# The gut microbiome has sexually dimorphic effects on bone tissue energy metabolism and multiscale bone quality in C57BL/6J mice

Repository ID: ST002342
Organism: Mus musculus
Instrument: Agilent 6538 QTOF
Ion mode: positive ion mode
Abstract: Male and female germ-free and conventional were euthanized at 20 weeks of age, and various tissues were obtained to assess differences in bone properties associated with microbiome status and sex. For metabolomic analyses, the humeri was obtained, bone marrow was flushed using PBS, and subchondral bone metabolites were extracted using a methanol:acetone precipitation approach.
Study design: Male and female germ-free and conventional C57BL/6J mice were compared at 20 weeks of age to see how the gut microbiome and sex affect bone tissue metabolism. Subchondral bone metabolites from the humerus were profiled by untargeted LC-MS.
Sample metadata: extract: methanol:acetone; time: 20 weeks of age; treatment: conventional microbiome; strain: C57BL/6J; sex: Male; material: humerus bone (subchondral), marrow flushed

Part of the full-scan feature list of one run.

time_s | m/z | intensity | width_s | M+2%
1029 | 132.071 | 2.8e3 | 76 | -
1029 | 114.955 | 2.2e3 | 12 | -
1029 | 270.912 | 1.7e3 | 11 | -
1030 | 134.988 | 1.3e3 | 22 | -
1030 | 231.249 | 1.2e3 | 14 | -
1031 | 111.011 | 1.0e3 | 12 | -
1033 | 137.102 | 1.9e3 | 26 | -
1034 | 158.946 | 1.5e3 | 40 | -
1034 | 135.001 | 1.3e3 | 38 | -
1034 | 178.024 | 1.3e3 | 20 | -
1034 | 239.234 | 1.2e3 | 18 | -
1035 | 198.909 | 1.6e3 | 110 | -
1035 | 102.053 | 1.4e3 | 37 | -
1038 | 285.276 | 2.1e3 | 12 | -
1038 | 276.886 | 1.5e3 | 11 | -
1040 | 178.903 | 1.1e3 | 12 | -
1040 | 193.923 | 9.8e2 | 20 | -
1040 | 102.123 | 8.5e2 | 10 | -
1041 | 123.962 | 3.8e3 | 59 | -
1041 | 113.935 | 1.5e3 | 12 | -
1041 | 105.008 | 1.4e3 | 35 | -
1041 | 162.912 | 1.1e3 | 15 | -
1042 | 114.951 | 2.3e3 | 12 | -
1044 | 168.951 | 2.4e3 | 33 | -
1046 | 214.915 | 3.0e3 | 7 | -
1046 | 158.976 | 2.2e3 | 30 | -
1046 | 248.893 | 1.7e3 | 30 | -
1048 | 147.028 | 3.7e3 | 188 | -
1048 | 126.961 | 1.6e3 | 15 | -
1048 | 420.839 | 1.1e3 | 18 | -
1049 | 102.951 | 1.7e3 | 53 | -
1049 | 126.997 | 1.6e3 | 46 | -
1049 | 149.042 | 1.2e3 | 20 | -
1050 | 220.932 | 2.0e3 | 34 | -
1050 | 161.981 | 1.7e3 | 7 | -
1052 | 217.097 | 3.9e3 | 54 | -
1052 | 231.249 | 1.3e3 | 19 | -
1053 | 118.907 | 2.6e3 | 35 | -
1053 | 133.008 | 1.1e3 | 18 | -
1055 | 142.974 | 3.4e3 | 155 | -
1055 | 148.906 | 7.4e2 | 11 | -
1056 | 110.970 | 1.6e3 | 7 | -
1056 | 201.883 | 1.2e3 | 16 | -
1057 | 137.106 | 1.5e3 | 18 | -
1059 | 193.923 | 1.3e3 | 15 | -
1060 | 126.961 | 1.5e3 | 14 | -
1060 | 133.004 | 1.4e3 | 33 | -
1061 | 297.164 | 1.1e3 | 50 | -
1063 | 113.006 | 1.1e4 | 251 | -
1063 | 135.001 | 1.3e3 | 14 | -
1064 | 102.123 | 1.3e3 | 11 | -
1064 | 369.345 | 8.8e2 | 23 | -
1065 | 142.974 | 2.8e3 | 33 | -
1067 | 168.933 | 3.2e3 | 178 | -
1067 | 126.965 | 2.4e3 | 16 | -
1067 | 108.077 | 1.5e3 | 41 | -
1067 | 1543.939 | 8.1e2 | 8 | -
1068 | 220.927 | 2.0e3 | 12 | -
1068 | 168.946 | 2.0e3 | 14 | -
1068 | 178.024 | 1.6e3 | 53 | -
1068 | 266.954 | 1.2e3 | 15 | -
1070 | 158.972 | 2.3e3 | 79 | -
1070 | 143.991 | 1.4e3 | 15 | -
1071 | 285.271 | 2.5e3 | 40 | -
1071 | 99.998 | 2.1e3 | 319 | -
1072 | 138.961 | 1.4e3 | 12 | -
1072 | 205.905 | 1.2e3 | 11 | -
1072 | 1521.949 | 1.2e3 | 104 | -
1072 | 208.911 | 1.1e3 | 19 | -
1072 | 176.986 | 1.1e3 | 12 | -
1072 | 149.042 | 1.1e3 | 11 | -
1074 | 110.956 | 2.2e3 | 10 | -
1074 | 126.997 | 1.6e3 | 12 | -
1074 | 132.063 | 1.5e3 | 49 | -
1074 | 112.987 | 1.4e3 | 40 | -
1075 | 305.148 | 1.8e3 | 31 | -
1075 | 254.860 | 8.7e2 | 10 | -
1076 | 130.982 | 1.7e3 | 15 | -
1076 | 134.891 | 1.6e3 | 10 | -
1076 | 123.135 | 9.7e2 | 27 | -
1078 | 120.078 | 1.9e3 | 41 | -
1079 | 243.936 | 1.1e3 | 14 | -
1079 | 133.008 | 1.1e3 | 16 | -
1080 | 158.972 | 2.2e3 | 14 | -
1080 | 320.893 | 1.2e3 | 7 | -
1080 | 111.011 | 9.9e2 | 11 | -
1083 | 137.958 | 3.2e3 | 15 | -
1083 | 111.940 | 2.4e3 | 63 | -
1084 | 132.071 | 2.1e3 | 49 | -
1084 | 102.127 | 1.4e3 | 10 | -
1086 | 168.946 | 1.9e3 | 12 | -
1087 | 100.939 | 4.8e3 | 25 | -
1087 | 137.106 | 1.4e3 | 11 | -
1089 | 130.978 | 1.2e3 | 10 | -
1089 | 342.231 | 1.2e3 | 19 | -
1089 | 125.960 | 9.7e2 | 10 | -
1090 | 243.936 | 1.6e3 | 29 | -
1090 | 105.008 | 1.4e3 | 19 | -
1090 | 425.210 | 1.2e3 | 49 | -
1091 | 194.932 | 9.3e3 | 369 | -
1091 | 305.154 | 1.9e3 | 12 | -
1093 | 215.083 | 1.1e3 | 11 | -
1093 | 146.077 | 1.1e3 | 19 | -
1094 | 142.970 | 2.5e3 | 20 | -
1094 | 133.004 | 1.4e3 | 10 | -
1095 | 110.005 | 3.1e3 | 218 | -
1095 | 240.953 | 2.1e3 | 116 | -
1095 | 105.940 | 1.9e3 | 69 | -
1095 | 149.042 | 1.3e3 | 7 | -
1097 | 141.953 | 7.9e3 | 41 | -
1097 | 113.939 | 1.7e3 | 18 | -
1098 | 204.884 | 1.4e3 | 14 | -
1099 | 137.962 | 3.7e3 | 48 | -
1099 | 130.982 | 1.3e3 | 10 | -
1099 | 111.011 | 1.3e3 | 12 | -
1099 | 102.007 | 1.2e3 | 15 | -
1101 | 214.915 | 3.9e3 | 56 | -
1101 | 413.261 | 3.2e3 | 20 | -
1101 | 110.956 | 2.3e3 | 19 | -
1101 | 120.903 | 1.5e3 | 15 | -
1102 | 231.900 | 1.7e3 | 16 | -
1104 | 102.053 | 2.7e3 | 34 | -
1104 | 111.943 | 2.6e3 | 22 | -
1104 | 121.968 | 1.8e3 | 54 | -
1104 | 143.995 | 1.5e3 | 26 | -
1105 | 193.923 | 1.8e3 | 37 | -
1105 | 1543.932 | 1.3e3 | 16 | -
1106 | 118.907 | 3.5e3 | 139 | -
1106 | 166.936 | 3.2e3 | 210 | -
1108 | 217.097 | 3.6e3 | 33 | -
1108 | 158.946 | 2.2e3 | 63 | -
1108 | 1259.932 | 1.8e3 | 199 | -
1108 | 149.935 | 1.4e3 | 35 | -
1109 | 130.155 | 1.6e3 | 19 | -
1109 | 305.239 | 1.1e3 | 12 | -
1110 | 192.937 | 4.3e3 | 222 | -
1110 | 111.940 | 2.4e3 | 41 | -
1110 | 150.929 | 2.3e3 | 188 | -
1110 | 191.938 | 2.2e3 | 14 | -
1110 | 109.099 | 1.3e3 | 16 | -
1112 | 285.276 | 2.3e3 | 42 | -
1112 | 198.909 | 1.4e3 | 25 | -
1112 | 132.099 | 1.3e3 | 12 | -
1112 | 381.291 | 1.2e3 | 30 | -
1113 | 226.901 | 2.0e3 | 64 | -
1114 | 126.957 | 1.8e3 | 11 | -
1114 | 149.901 | 1.8e3 | 42 | -
1116 | 208.906 | 2.3e3 | 113 | -
1116 | 143.995 | 1.4e3 | 15 | -
1116 | 176.986 | 1.1e3 | 19 | -
1117 | 217.103 | 4.4e3 | 15 | -
1117 | 425.210 | 1.2e3 | 29 | -
1117 | 126.062 | 1.2e3 | 16 | -
1119 | 122.946 | 6.0e3 | 234 | -
1119 | 193.991 | 1.7e3 | 188 | -
1119 | 178.024 | 1.5e3 | 12 | -
1119 | 111.965 | 1.4e3 | 34 | -
1120 | 130.982 | 1.9e3 | 20 | -
1121 | 116.947 | 1.2e3 | 15 | -
1121 | 209.978 | 1.2e3 | 11 | -
1123 | 107.947 | 8.1e3 | 195 | -
1123 | 305.154 | 1.4e3 | 20 | -
1123 | 138.961 | 1.3e3 | 10 | -
1123 | 381.291 | 1.0e3 | 10 | -
1124 | 164.992 | 3.1e3 | 154 | -
1124 | 114.088 | 1.4e3 | 12 | -
1125 | 161.977 | 1.6e3 | 26 | -
1125 | 106.062 | 1.3e3 | 23 | -
1125 | 125.960 | 1.3e3 | 25 | -
1125 | 231.905 | 1.1e3 | 20 | -
1127 | 110.941 | 5.9e3 | 174 | -
1127 | 107.006 | 3.1e3 | 124 | -
1127 | 138.101 | 2.0e3 | 7 | -
1127 | 110.056 | 1.4e3 | 18 | -
1127 | 196.962 | 1.2e3 | 14 | -
1128 | 214.915 | 3.7e3 | 59 | -
1128 | 204.884 | 1.4e3 | 23 | -
1128 | 266.954 | 1.3e3 | 35 | -
1128 | 142.958 | 1.2e3 | 18 | -
1129 | 108.957 | 4.1e3 | 229 | -
1129 | 285.276 | 2.3e3 | 11 | -
1129 | 112.046 | 1.1e3 | 12 | -
1131 | 172.856 | 2.8e3 | 44 | -
1131 | 149.905 | 1.4e3 | 12 | -
1132 | 115.975 | 4.2e3 | 153 | -
1132 | 128.948 | 4.0e3 | 99 | -
1132 | 142.970 | 2.8e3 | 18 | -
1132 | 1243.957 | 2.2e3 | 229 | -
1132 | 191.938 | 2.2e3 | 78 | -
1132 | 226.901 | 2.1e3 | 11 | -
1134 | 181.981 | 6.7e3 | 279 | -
1134 | 138.994 | 2.8e3 | 268 | -
1134 | 270.912 | 1.8e3 | 109 | -
1134 | 142.954 | 1.5e3 | 5 | -
1134 | 198.909 | 1.3e3 | 18 | -
1135 | 102.951 | 2.4e3 | 59 | -
1135 | 130.962 | 1.5e3 | 11 | -
1135 | 1543.931 | 1.1e3 | 8 | -
1136 | 201.883 | 2.0e3 | 120 | -
1136 | 177.950 | 1.2e3 | 8 | -
1136 | 209.978 | 1.2e3 | 12 | -
1138 | 217.097 | 4.2e3 | 23 | -
1138 | 132.899 | 3.5e3 | 183 | -
1139 | 120.964 | 8.1e3 | 5 | -
1139 | 230.884 | 5.2e3 | 138 | -
1139 | 244.915 | 3.3e3 | 110 | -
1139 | 130.982 | 2.1e3 | 12 | -
1139 | 110.970 | 2.0e3 | 99 | -
1139 | 120.078 | 1.7e3 | 18 | -
1139 | 178.903 | 1.2e3 | 16 | -
1140 | 141.953 | 1.0e4 | 135 | -
1140 | 109.987 | 3.0e3 | 206 | -
1140 | 246.857 | 2.9e3 | 99 | -
1140 | 134.887 | 2.0e3 | 23 | -
1140 | 178.024 | 1.8e3 | 109 | -
1140 | 204.889 | 1.7e3 | 19 | -
1140 | 130.155 | 1.7e3 | 18 | -
1142 | 136.996 | 7.3e3 | 212 | -
1142 | 240.953 | 2.1e3 | 119 | -
1142 | 176.986 | 1.5e3 | 25 | -
1142 | 295.188 | 1.2e3 | 15 | -
1142 | 149.042 | 1.2e3 | 16 | -
1142 | 305.239 | 1.2e3 | 22 | -
1143 | 114.955 | 4.8e3 | 124 | -
1143 | 116.973 | 4.3e3 | 114 | -
1143 | 1559.908 | 1.6e3 | 283 | -
1143 | 123.027 | 1.4e3 | 180 | -
1143 | 145.925 | 1.4e3 | 23 | -
1144 | 140.956 | 1.0e4 | 274 | -
1144 | 100.928 | 9.9e3 | 204 | -
1146 | 120.949 | 2.0e3 | 56 | -
1146 | 138.961 | 1.4e3 | 40 | -
1146 | 105.008 | 1.4e3 | 23 | -
1147 | 126.965 | 2.4e3 | 27 | -
1147 | 111.943 | 2.1e3 | 8 | -
1147 | 138.097 | 2.1e3 | 20 | -
1149 | 102.937 | 4.0e3 | 183 | -
1149 | 158.972 | 3.5e3 | 54 | -
1149 | 220.932 | 1.7e3 | 42 | -
1149 | 226.901 | 1.6e3 | 15 | -
1149 | 142.958 | 1.6e3 | 31 | -
1149 | 294.896 | 1.5e3 | 12 | -
1150 | 125.091 | 1.9e3 | 15 | -
1150 | 116.947 | 1.3e3 | 25 | -
1151 | 131.927 | 7.2e3 | 165 | -
1151 | 124.963 | 5.1e3 | 236 | -
1151 | 116.928 | 3.8e3 | 83 | -
1151 | 133.924 | 3.5e3 | 90 | -
1151 | 137.962 | 3.1e3 | 34 | -
1151 | 110.956 | 2.9e3 | 35 | -
1151 | 111.965 | 1.8e3 | 48 | -
1153 | 100.939 | 5.5e3 | 18 | -
1153 | 152.901 | 2.1e3 | 125 | -
1153 | 198.909 | 1.1e3 | 10 | -
1153 | 167.913 | 9.5e2 | 12 | -
1154 | 161.977 | 2.0e3 | 50 | -
1155 | 145.925 | 2.1e3 | 37 | -
1155 | 134.887 | 1.9e3 | 14 | -
1155 | 138.101 | 1.9e3 | 22 | -
1157 | 158.976 | 2.5e3 | 8 | -
1157 | 102.951 | 2.4e3 | 52 | -
1158 | 120.964 | 7.7e3 | 34 | -
1158 | 168.951 | 3.5e3 | 174 | -
1158 | 285.276 | 2.3e3 | 31 | -
1158 | 270.912 | 1.5e3 | 89 | -
1158 | 124.036 | 1.4e3 | 12 | -
1159 | 130.962 | 1.8e3 | 14 | -
1159 | 301.134 | 1.5e3 | 19 | -
1161 | 111.940 | 2.7e3 | 8 | -
1161 | 134.891 | 2.3e3 | 35 | -
1161 | 133.908 | 1.7e3 | 16 | -
1161 | 100.074 | 1.3e3 | 14 | -
1161 | 381.291 | 1.1e3 | 12 | -
1162 | 116.992 | 3.1e3 | 117 | -
1162 | 105.008 | 1.5e3 | 31 | -
1162 | 135.001 | 1.5e3 | 33 | -
1162 | 297.164 | 1.4e3 | 42 | -
1164 | 132.099 | 1.5e3 | 11 | -
1165 | 115.956 | 1.0e4 | 193 | -
1165 | 136.057 | 3.6e3 | 188 | -
1165 | 153.000 | 1.4e3 | 15 | -
1165 | 305.148 | 1.2e3 | 18 | -
1166 | 111.943 | 2.7e3 | 20 | -
1166 | 102.053 | 2.6e3 | 48 | -
1166 | 130.155 | 1.0e3 | 14 | -
1168 | 149.901 | 2.3e3 | 99 | -
1168 | 126.997 | 1.8e3 | 30 | -
1168 | 191.952 | 1.3e3 | 12 | -
1168 | 243.936 | 1.1e3 | 14 | -
1169 | 150.912 | 2.7e3 | 108 | -
1169 | 285.271 | 2.0e3 | 25 | -
1169 | 114.985 | 1.1e3 | 16 | -
1170 | 158.976 | 3.0e3 | 11 | -
1170 | 294.896 | 1.5e3 | 15 | -
1170 | 425.210 | 1.4e3 | 35 | -
1172 | 133.008 | 1.6e3 | 10 | -
1172 | 130.962 | 1.3e3 | 8 | -
1176 | 105.940 | 1.4e3 | 12 | -
1176 | 120.949 | 1.4e3 | 14 | -
1177 | 130.978 | 2.2e3 | 30 | -
1177 | 277.210 | 1.3e3 | 26 | -
1178 | 158.972 | 3.2e3 | 76 | -
1178 | 134.940 | 3.1e3 | 57 | -
1178 | 111.011 | 2.0e3 | 14 | -
1178 | 138.101 | 2.0e3 | 12 | -
1180 | 217.097 | 4.1e3 | 56 | -
1180 | 137.962 | 2.7e3 | 18 | -
1181 | 294.896 | 1.5e3 | 7 | -
1181 | 204.889 | 1.1e3 | 7 | -
1183 | 285.276 | 1.9e3 | 12 | -
1183 | 142.958 | 1.5e3 | 11 | -
1185 | 133.008 | 1.1e3 | 10 | -
1185 | 193.972 | 1.1e3 | 12 | -
1188 | 261.122 | 3.3e3 | 12 | -
1188 | 134.891 | 2.1e3 | 27 | -
1188 | 172.861 | 1.3e3 | 7 | -
1188 | 134.952 | 1.1e3 | 10 | -
1189 | 120.968 | 6.2e3 | 11 | -
1189 | 130.962 | 1.6e3 | 12 | -
1191 | 214.915 | 3.1e3 | 19 | -
1191 | 294.896 | 1.3e3 | 26 | -
1192 | 176.986 | 1.6e3 | 38 | -
1192 | 110.056 | 1.5e3 | 16 | -
1192 | 148.906 | 1.4e3 | 14 | -
1192 | 193.923 | 1.3e3 | 29 | -
1192 | 114.985 | 1.1e3 | 14 | -
1193 | 117.931 | 3.7e3 | 193 | -
1193 | 158.976 | 2.5e3 | 15 | -
1193 | 130.982 | 1.9e3 | 16 | -
1193 | 191.952 | 1.6e3 | 10 | -
1193 | 243.936 | 1.5e3 | 29 | -
1193 | 1543.934 | 1.1e3 | 53 | -
1195 | 120.949 | 2.1e3 | 34 | -
1195 | 120.078 | 1.7e3 | 48 | -
1196 | 110.956 | 2.5e3 | 33 | -
1198 | 167.913 | 1.4e3 | 35 | -
1199 | 441.294 | 9.6e2 | 15 | -
1202 | 120.964 | 5.7e3 | 54 | -
1202 | 126.062 | 2.1e3 | 14 | -
1202 | 113.935 | 1.3e3 | 27 | -
1202 | 250.174 | 1.1e3 | 15 | -
1203 | 130.922 | 4.2e3 | 144 | -
1203 | 138.949 | 1.5e3 | 12 | -
1204 | 102.053 | 2.4e3 | 89 | -
1204 | 158.946 | 1.9e3 | 84 | -
1204 | 226.901 | 1.8e3 | 54 | -
1204 | 156.957 | 1.6e3 | 18 | -
1206 | 110.970 | 2.0e3 | 20 | -
1206 | 130.978 | 1.9e3 | 7 | -
1206 | 204.884 | 1.4e3 | 31 | -
1207 | 172.856 | 1.4e3 | 16 | -
1207 | 133.008 | 1.1e3 | 11 | -
1208 | 133.908 | 1.2e3 | 11 | -
1208 | 276.886 | 9.9e2 | 10 | -
1210 | 124.959 | 3.9e3 | 11 | -
1210 | 305.148 | 1.3e3 | 14 | -
1211 | 126.124 | 2.1e3 | 64 | -
1211 | 285.276 | 1.8e3 | 18 | -
1213 | 106.062 | 9.1e2 | 22 | -
1214 | 220.932 | 1.6e3 | 30 | -
1214 | 126.961 | 1.6e3 | 18 | -
1215 | 285.271 | 2.2e3 | 19 | -
1215 | 305.154 | 1.4e3 | 8 | -
1217 | 137.958 | 2.7e3 | 19 | -
1217 | 102.951 | 2.2e3 | 15 | -
1217 | 193.928 | 1.6e3 | 20 | -
1218 | 161.977 | 2.0e3 | 56 | -
1219 | 141.957 | 7.0e3 | 10 | -
1219 | 176.926 | 5.4e3 | 155 | -
1219 | 149.905 | 1.8e3 | 27 | -
1221 | 123.054 | 5.7e3 | 315 | -
1221 | 244.910 | 2.2e3 | 8 | -
1222 | 110.974 | 1.7e3 | 15 | -
1222 | 132.071 | 1.7e3 | 50 | -
1222 | 1521.953 | 1.3e3 | 98 | -
1223 | 147.087 | 1.5e3 | 22 | -
1225 | 193.991 | 2.1e3 | 104 | -
1225 | 295.188 | 1.4e3 | 12 | -
1225 | 111.965 | 1.3e3 | 34 | -
1226 | 146.077 | 1.3e3 | 23 | -
1226 | 120.078 | 1.3e3 | 8 | -
1226 | 172.856 | 1.1e3 | 14 | -
1226 | 218.910 | 9.4e2 | 16 | -
1228 | 214.915 | 3.2e3 | 30 | -
1228 | 150.123 | 1.3e3 | 14 | -
1229 | 111.940 | 2.1e3 | 64 | -
1229 | 175.915 | 1.6e3 | 74 | -
1229 | 176.982 | 1.4e3 | 10 | -
1229 | 100.074 | 1.4e3 | 27 | -
1230 | 193.923 | 1.4e3 | 18 | -
1232 | 152.901 | 1.4e3 | 18 | -
1232 | 289.119 | 1.3e3 | 10 | -
1233 | 150.912 | 1.8e3 | 67 | -
1233 | 120.949 | 1.7e3 | 20 | -
1233 | 305.154 | 1.5e3 | 10 | -
1233 | 121.968 | 1.2e3 | 23 | -
1234 | 110.970 | 1.7e3 | 23 | -
1234 | 297.164 | 1.4e3 | 27 | -
1234 | 277.210 | 1.4e3 | 26 | -
1234 | 142.958 | 1.2e3 | 8 | -
